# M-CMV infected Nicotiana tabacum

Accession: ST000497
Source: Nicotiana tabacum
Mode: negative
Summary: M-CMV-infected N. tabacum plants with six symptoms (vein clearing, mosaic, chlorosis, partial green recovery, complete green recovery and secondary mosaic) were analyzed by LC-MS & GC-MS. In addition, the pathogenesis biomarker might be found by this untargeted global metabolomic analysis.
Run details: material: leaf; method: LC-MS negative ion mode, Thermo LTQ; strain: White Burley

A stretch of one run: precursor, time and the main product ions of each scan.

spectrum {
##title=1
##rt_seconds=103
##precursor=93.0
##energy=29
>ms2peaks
(89.9 1)
(92.8 100)
}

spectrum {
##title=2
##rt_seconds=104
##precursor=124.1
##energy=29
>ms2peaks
(61.8 100)
(79.6 75)
(104.9 3)
(123.8 9)
}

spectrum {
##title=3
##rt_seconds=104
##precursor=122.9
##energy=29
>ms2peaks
(58.6 5)
(59.9 3)
(77.8 7)
(90.9 1)
(103.8 3)
(104.7 5)
(122.8 100)
}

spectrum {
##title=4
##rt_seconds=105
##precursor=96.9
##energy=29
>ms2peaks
(52.8 2)
(96.8 100)
}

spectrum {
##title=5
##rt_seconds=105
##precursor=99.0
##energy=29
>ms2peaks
(54.8 3)
(98.7 100)
}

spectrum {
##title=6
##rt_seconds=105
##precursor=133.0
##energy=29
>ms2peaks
(114.8 1)
(132.9 100)
}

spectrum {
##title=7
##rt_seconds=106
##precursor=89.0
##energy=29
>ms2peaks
(87.7 14)
(88.8 100)
}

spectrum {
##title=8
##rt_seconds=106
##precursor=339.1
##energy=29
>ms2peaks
(112.9 2)
(130.9 4)
(148.7 3)
(160.9 5)
(207.1 100)
(208.1 9)
(232.8 2)
}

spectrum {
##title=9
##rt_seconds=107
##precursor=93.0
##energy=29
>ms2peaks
(72.0 1)
(92.7 100)
}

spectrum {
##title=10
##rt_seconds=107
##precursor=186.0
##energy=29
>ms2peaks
(90.8 15)
(91.7 14)
(92.8 15)
(109.3 5)
(112.7 5)
(115.8 12)
(116.9 9)
(121.9 11)
(123.0 11)
(123.9 33)
(125.1 37)
(134.8 10)
(135.8 5)
(140.9 26)
(141.8 9)
(143.0 7)
(146.1 10)
(146.9 40)
(148.1 45)
(149.0 10)
(154.3 5)
(154.9 9)
(157.8 5)
(164.9 5)
(166.1 39)
(166.9 100)
(168.1 39)
(169.0 6)
}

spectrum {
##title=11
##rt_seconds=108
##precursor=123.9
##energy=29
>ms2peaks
(61.8 100)
(79.6 78)
(103.8 2)
(104.8 5)
(123.8 9)
}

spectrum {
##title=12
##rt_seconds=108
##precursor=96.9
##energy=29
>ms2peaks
(52.8 2)
(96.8 100)
}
